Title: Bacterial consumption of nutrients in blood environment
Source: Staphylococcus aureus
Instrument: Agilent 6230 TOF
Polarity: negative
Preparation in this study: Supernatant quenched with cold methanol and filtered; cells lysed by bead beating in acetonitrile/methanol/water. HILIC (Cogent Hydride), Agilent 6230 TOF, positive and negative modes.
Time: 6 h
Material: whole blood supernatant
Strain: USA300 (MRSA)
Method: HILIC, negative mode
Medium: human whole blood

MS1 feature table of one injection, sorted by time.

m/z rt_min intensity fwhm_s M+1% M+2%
526.334 0.98 2.4e4 7 - -
612.439 0.98 2.3e4 9 - -
699.403 0.98 2.3e4 7 - -
534.276 0.98 2.0e4 6 - -
687.384 0.98 2.0e4 8 - -
693.412 0.98 1.9e4 7 - -
294.031 0.98 1.9e4 6 - -
695.389 0.98 1.7e4 7 - -
508.328 0.98 1.7e4 5 - -
610.434 0.98 1.7e4 7 - -
303.016 0.98 1.5e4 4 - -
170.942 0.98 1.4e4 4 - -
667.385 0.98 1.4e4 4 - -
213.785 0.98 1.4e4 7 - -
200.958 1.00 3.5e4 8 - -
198.960 1.00 3.0e4 7 - -
515.368 1.00 3.0e4 6 - -
559.460 1.00 2.9e4 8 - -
579.490 1.00 2.8e4 11 - -
133.950 1.00 2.8e4 24 - -
212.928 1.00 2.8e4 9 - -
425.236 1.00 2.7e4 9 - -
613.327 1.00 2.7e4 7 - -
194.932 1.00 2.6e4 11 - -
419.166 1.00 2.6e4 7 - -
243.910 1.00 2.3e4 7 - -
240.882 1.00 2.2e4 6 - -
236.888 1.00 2.1e4 4 - -
469.192 1.00 2.1e4 6 - -
257.731 1.00 2.0e4 7 - -
248.042 1.00 1.9e4 6 - -
283.923 1.00 1.7e4 6 - -
498.312 1.00 1.7e4 6 - -
259.729 1.00 1.7e4 8 - -
663.403 1.00 1.7e4 5 - -
194.991 1.00 1.5e4 6 - -
116.893 1.00 1.5e4 4 - -
250.737 1.01 2.6e4 15 - -
241.910 1.01 2.5e4 7 - -
204.990 1.01 2.4e4 5 - -
243.909 1.01 2.4e4 7 - -
307.054 1.01 2.0e4 4 - -
182.821 1.01 1.7e4 5 - -
235.988 1.01 1.4e4 7 - -
554.287 1.01 1.4e4 5 - -
208.785 1.03 2.5e4 10 - -
482.322 1.05 3.4e4 7 - -
439.340 1.05 3.0e4 9 - -
557.290 1.05 2.9e4 7 - -
454.170 1.05 2.1e4 8 - -
435.167 1.05 2.0e4 5 - -
456.171 1.05 2.0e4 6 - -
176.040 1.05 1.8e4 8 - -
226.760 1.05 1.5e4 20 - -
502.329 1.06 2.5e4 8 - -
189.071 1.06 2.4e4 7 - -
421.155 1.06 2.1e4 8 - -
264.740 1.06 2.0e4 19 - -
130.054 1.06 2.0e4 8 - -
556.293 1.06 1.8e4 8 - -
133.986 1.06 1.7e4 14 - -
310.022 1.08 3.1e4 5 - -
279.031 1.08 2.8e4 5 - -
385.216 1.08 2.3e4 9 - -
270.736 1.08 1.7e4 20 - -
282.971 1.08 1.6e4 6 - -
247.044 1.10 3.5e4 12 - -
427.157 1.10 3.1e4 7 - -
367.173 1.10 3.0e4 6 - -
224.940 1.10 2.9e4 4 - -
101.023 1.11 3.4e4 10 - -
182.928 1.11 3.0e4 4 - -
274.069 1.11 2.7e4 9 - -
151.037 1.13 2.1e4 6 - -
541.168 1.13 1.9e4 7 - -
284.963 1.15 2.9e4 5 - -
286.961 1.15 2.7e4 7 - -
139.014 1.15 2.3e4 10 - -
484.281 1.16 3.5e4 4 - -
71.013 1.16 2.1e4 11 - -
406.033 1.16 1.9e4 8 - -
319.062 1.16 1.9e4 4 - -
635.012 1.16 1.5e4 8 - -
534.072 1.16 1.5e4 8 - -
57.034 1.16 1.4e4 10 - -
517.215 1.16 1.0e4 10 - -
442.987 1.16 1.0e4 11 - -
656.992 1.16 7.7e3 8 - -
208.071 1.18 3.1e4 4 - -
432.983 1.18 1.7e4 4 - -
170.946 1.18 1.7e4 6 - -
250.977 1.18 1.5e4 10 - -
158.078 1.18 1.5e4 11 - -
430.987 1.18 1.2e4 5 - -
243.968 1.20 3.3e4 10 - -
221.031 1.20 3.2e4 12 - -
128.002 1.20 3.0e4 4 - -
224.059 1.20 2.5e4 9 - -
248.062 1.20 2.5e4 5 - -
257.945 1.20 1.9e4 4 - -
249.864 1.20 1.9e4 9 - -
498.290 1.20 1.7e4 7 - -
266.070 1.20 1.6e4 7 - -
359.138 1.20 1.2e4 8 - -
142.047 1.20 1.1e4 8 - -
489.194 1.20 7.0e3 7 - -
251.048 1.21 3.4e4 6 - -
277.859 1.21 3.3e4 5 - -
491.159 1.21 2.1e4 4 - -
232.045 1.21 2.1e4 5 - -
251.861 1.21 1.9e4 8 - -
333.126 1.21 1.8e4 8 - -
225.056 1.21 1.8e4 7 - -
332.050 1.21 1.8e4 6 - -
257.817 1.21 1.4e4 11 - -
142.001 1.21 1.3e4 9 - -
213.888 1.21 1.2e4 7 - -
98.966 1.21 1.1e4 9 - -
259.814 1.21 1.0e4 9 - -
292.066 1.21 9.8e3 12 - -
306.084 1.21 8.7e3 4 - -
444.159 1.21 6.8e3 6 - -
449.000 1.21 6.5e3 8 - -
130.955 1.23 1.8e4 24 - -
281.062 1.23 1.8e4 11 - -
959.979 1.23 1.7e4 36 - -
130.994 1.23 1.3e4 12 - -
354.083 1.23 1.0e4 8 - -
235.042 1.25 2.4e4 9 - -
138.970 1.25 2.3e4 14 - -
389.058 1.25 1.8e4 7 - -
473.204 1.25 1.7e4 4 - -
303.061 1.25 1.6e4 10 - -
459.203 1.25 1.4e4 5 - -
413.980 1.25 1.2e4 6 - -
487.210 1.25 1.2e4 6 - -
641.020 1.25 1.1e4 8 - -
152.019 1.25 1.0e4 4 - -
288.043 1.26 3.5e4 6 - -
421.004 1.26 3.5e4 5 - -
619.036 1.26 3.0e4 5 - -
630.141 1.26 2.8e4 8 - -
246.056 1.26 2.6e4 8 - -
427.017 1.26 1.9e4 5 - -
327.179 1.26 1.1e4 7 - -
345.963 1.26 1.1e4 5 - -
646.259 1.28 2.9e4 6 37 -
257.940 1.28 1.4e4 10 - -
1107.051 1.28 1.1e4 4 - -
432.128 1.28 9.7e3 6 - -
172.029 1.30 1.9e4 6 - -
225.888 1.30 1.4e4 12 - -
227.886 1.30 1.4e4 6 - -
264.944 1.30 9.7e3 6 - -
169.026 1.31 3.1e4 9 - -
215.005 1.31 3.0e4 5 - -
369.068 1.31 2.9e4 7 - -
75.008 1.31 2.4e4 14 - -
424.160 1.31 2.3e4 7 - -
152.014 1.31 2.2e4 10 - -
168.022 1.31 2.0e4 4 - -
171.015 1.31 1.6e4 10 - -
479.149 1.31 9.8e3 6 - -
256.954 1.33 2.8e4 8 - -
326.080 1.33 2.7e4 8 - -
362.067 1.33 2.6e4 5 - -
116.034 1.33 2.4e4 10 - -
214.010 1.33 2.2e4 6 - -
352.085 1.33 2.1e4 4 - -
274.061 1.33 1.6e4 9 - -
194.038 1.33 1.4e4 8 - -
385.066 1.33 1.2e4 7 - -
210.044 1.33 1.2e4 9 - -
336.081 1.33 1.0e4 7 - -
453.134 1.33 7.6e3 11 - -
144.030 1.35 3.5e4 8 - -
271.067 1.35 3.5e4 9 - -
321.060 1.35 2.9e4 13 - -
342.049 1.35 2.2e4 7 - -
517.224 1.35 2.2e4 5 - -
306.078 1.35 1.8e4 9 - -
207.960 1.35 1.6e4 6 - -
334.082 1.35 1.6e4 8 - -
209.959 1.35 1.4e4 4 - -
434.145 1.35 1.4e4 5 - -
338.088 1.35 1.1e4 6 - -
72.991 1.35 1.1e4 18 - -
521.191 1.35 1.1e4 4 - -
436.131 1.35 7.9e3 4 - -
445.165 1.35 7.5e3 4 - -
288.875 1.36 3.2e4 7 - -
290.872 1.36 3.1e4 6 - -
220.791 1.36 3.1e4 7 - -
132.028 1.36 2.8e4 10 - -
568.297 1.36 2.8e4 4 - -
404.144 1.36 2.8e4 6 - -
276.099 1.36 2.7e4 6 - -
394.118 1.36 2.3e4 7 - -
408.132 1.36 2.2e4 5 - -
582.313 1.36 2.1e4 3 - -
218.095 1.36 2.1e4 5 - -
503.208 1.36 2.0e4 6 - -
112.038 1.36 2.0e4 12 - -
420.137 1.36 1.7e4 7 - -
260.067 1.36 1.6e4 8 - -
337.060 1.36 1.6e4 6 - -
282.081 1.36 1.5e4 7 - -
465.162 1.36 1.3e4 6 - -
201.966 1.36 1.3e4 8 - -
588.366 1.36 1.2e4 7 - -
226.786 1.36 1.1e4 10 - -
292.870 1.36 1.0e4 5 - -
1056.921 1.36 8.7e3 11 - -
374.152 1.38 2.2e4 4 - -
539.275 1.38 2.0e4 5 - -
157.861 1.38 1.8e4 11 - -
196.809 1.38 1.8e4 9 - -
554.288 1.38 1.8e4 5 - -
488.194 1.38 1.2e4 11 - -
203.797 1.38 1.2e4 9 - -
255.074 1.38 1.1e4 13 - -
96.921 1.38 1.0e4 11 - -
316.105 1.38 8.7e3 6 - -
414.122 1.38 8.7e3 5 - -
151.872 1.38 6.7e3 9 - -
138.859 1.40 3.1e4 18 - -
72.942 1.40 2.8e4 10 - -
407.163 1.40 2.8e4 5 - -
207.811 1.40 2.8e4 12 - -
204.088 1.40 2.4e4 10 - -
198.806 1.40 2.4e4 9 - -
211.803 1.40 2.2e4 10 - -
164.834 1.40 2.2e4 8 - -
256.073 1.40 2.2e4 9 - -
175.837 1.40 2.1e4 4 - -
84.975 1.40 1.8e4 33 - -
540.270 1.40 1.5e4 4 - -
108.901 1.40 1.5e4 15 - -
110.898 1.40 1.2e4 11 - -
427.171 1.40 1.1e4 7 - -
259.021 1.41 2.5e4 5 - -
424.150 1.41 1.4e4 6 - -
386.120 1.41 1.3e4 6 - -
571.496 1.41 8.9e3 5 - -
306.923 1.41 7.4e3 7 - -
333.068 1.43 3.2e4 9 - -
168.020 1.43 3.2e4 15 - -
161.967 1.43 8.3e3 4 - -
158.987 1.45 1.3e4 8 - -
214.781 1.46 2.3e4 4 - -
216.778 1.46 1.7e4 4 - -
378.919 1.46 1.1e4 24 - -
367.997 1.48 3.4e4 5 - -
364.121 1.48 2.8e4 10 - -
358.047 1.50 2.8e4 6 - -
174.034 1.50 2.5e4 5 - -
357.098 1.50 2.1e4 5 - -
378.146 1.50 2.0e4 4 - -
188.006 1.50 2.0e4 5 - -
552.989 1.50 1.7e4 7 - -
412.098 1.50 1.7e4 4 - -
356.130 1.50 1.7e4 9 - -
377.150 1.50 1.6e4 5 - -
494.114 1.50 1.6e4 7 - -
487.203 1.50 1.6e4 10 - -
262.061 1.50 1.5e4 8 - -
466.175 1.50 1.0e4 11 - -
643.040 1.50 7.0e3 4 - -
237.984 1.51 3.2e4 26 - -
378.074 1.51 3.2e4 5 - -
366.102 1.51 3.0e4 6 - -
1053.873 1.51 2.7e4 18 - -
188.990 1.51 2.7e4 7 - -
373.076 1.51 2.6e4 3 - -
381.081 1.51 2.4e4 7 - -
199.064 1.51 2.1e4 8 - -
413.081 1.51 1.8e4 8 - -
602.895 1.51 1.5e4 6 - -
489.215 1.51 1.4e4 10 - -
318.047 1.51 1.1e4 6 - -
216.033 1.51 1.1e4 13 - -
269.128 1.51 1.1e4 5 - -
302.032 1.51 1.1e4 13 - -
385.070 1.51 1.1e4 8 - -
478.209 1.51 1.0e4 11 - -
303.999 1.51 9.2e3 8 - -
504.919 1.51 9.1e3 4 - -
507.223 1.53 3.4e4 5 - -
498.287 1.53 3.1e4 5 - -
535.221 1.53 3.0e4 12 37 -
224.022 1.53 2.9e4 10 - -
241.002 1.53 2.3e4 8 - -
340.094 1.53 2.1e4 4 - -
650.963 1.53 2.0e4 5 - -
345.974 1.53 1.6e4 6 - -
454.217 1.53 1.6e4 4 - -
230.010 1.53 1.4e4 7 - -
652.360 1.53 1.4e4 9 - -
210.021 1.53 1.3e4 8 - -
682.337 1.53 1.3e4 5 - -
433.182 1.53 1.2e4 10 - -
272.020 1.53 1.2e4 5 - -
498.908 1.53 1.0e4 13 - -
638.344 1.53 1.0e4 15 - -
122.975 1.53 9.2e3 5 - -
310.999 1.53 9.1e3 7 - -
341.192 1.53 6.4e3 16 - -
236.978 1.55 3.5e4 10 - -
468.140 1.55 3.3e4 6 - -
357.052 1.55 2.9e4 5 - -
700.868 1.55 2.9e4 10 - -
597.180 1.55 2.8e4 7 - -
197.009 1.55 2.7e4 9 - -
461.214 1.55 2.6e4 10 - -
447.200 1.55 2.3e4 13 - -
533.210 1.55 2.2e4 22 - -
596.883 1.55 2.2e4 15 - -
238.980 1.55 2.1e4 5 - -
268.992 1.55 1.7e4 21 - -
596.276 1.55 1.4e4 10 - -
245.019 1.55 1.4e4 6 - -
716.841 1.55 1.2e4 7 - -
597.276 1.55 1.2e4 4 - -
236.829 1.55 1.1e4 9 - -
814.821 1.55 9.9e3 6 - -
239.051 1.55 8.0e3 10 - -
363.116 1.56 2.9e4 5 - -
234.830 1.56 2.9e4 11 - -
1017.971 1.56 2.8e4 15 26 -
154.926 1.56 2.7e4 11 - -
196.953 1.56 2.7e4 4 - -
230.835 1.56 2.5e4 8 - -
798.845 1.56 2.2e4 9 - -
154.964 1.56 1.5e4 12 - -
332.808 1.56 1.2e4 4 - -
571.258 1.56 1.1e4 16 - -
391.151 1.56 1.1e4 11 - -
314.904 1.58 3.4e4 8 - -
284.990 1.58 3.0e4 6 - -
233.948 1.58 2.8e4 11 - -
646.791 1.58 2.2e4 7 - -
525.163 1.58 1.9e4 9 - -
330.809 1.58 1.4e4 6 - -
744.766 1.58 1.4e4 5 - -
486.098 1.58 1.3e4 6 - -
216.927 1.58 1.2e4 7 - -
98.972 1.58 1.2e4 15 - -
328.813 1.58 1.2e4 4 - -
434.865 1.58 1.1e4 6 - -
330.873 1.58 1.0e4 6 - -
427.114 1.58 1.0e4 8 - -
233.833 1.58 9.6e3 6 - -
652.798 1.58 9.2e3 6 - -
766.748 1.58 9.0e3 5 - -
353.083 1.60 2.9e4 8 - -
532.839 1.60 2.8e4 8 - -
728.793 1.60 2.5e4 7 - -
526.832 1.60 2.3e4 8 - -
110.977 1.60 2.1e4 14 - -
278.026 1.60 2.1e4 7 - -
428.856 1.60 1.9e4 8 - -
750.776 1.60 1.7e4 7 - -
252.905 1.60 1.4e4 7 - -
223.970 1.60 1.3e4 9 - -
848.753 1.60 1.1e4 5 - -
156.924 1.60 1.1e4 8 - -
548.813 1.60 1.0e4 6 - -
200.982 1.60 9.6e3 7 - -
235.970 1.60 9.1e3 4 - -
343.036 1.60 8.4e3 10 - -
488.878 1.60 8.3e3 11 - -
497.288 1.60 8.0e3 7 - -
336.891 1.61 2.3e4 11 - -
322.011 1.61 2.1e4 6 - -
256.920 1.61 2.1e4 10 - -
508.115 1.61 1.4e4 8 - -
517.211 1.61 1.3e4 7 - -
161.967 1.61 1.3e4 10 - -
572.992 1.61 1.3e4 7 - -
229.080 1.61 1.2e4 6 - -
558.966 1.61 1.1e4 8 - -
137.977 1.61 1.0e4 6 - -
319.038 1.61 9.0e3 6 - -
1057.896 1.63 3.2e4 33 34 -
1056.929 1.63 2.5e4 20 - -
249.974 1.63 1.8e4 9 - -
317.023 1.63 1.7e4 7 - -
624.328 1.63 1.2e4 15 - -
79.957 1.63 1.1e4 9 - -
182.028 1.63 9.8e3 5 - -
361.052 1.63 6.7e3 6 - -
531.232 1.63 6.3e3 5 - -
291.028 1.65 2.3e4 6 - -
619.286 1.65 2.1e4 6 - -
369.069 1.65 2.0e4 6 - -
1045.992 1.65 1.8e4 8 - -
346.079 1.65 1.7e4 4 - -
599.311 1.65 1.6e4 10 - -
287.048 1.65 1.5e4 11 - -
387.069 1.65 1.3e4 10 - -
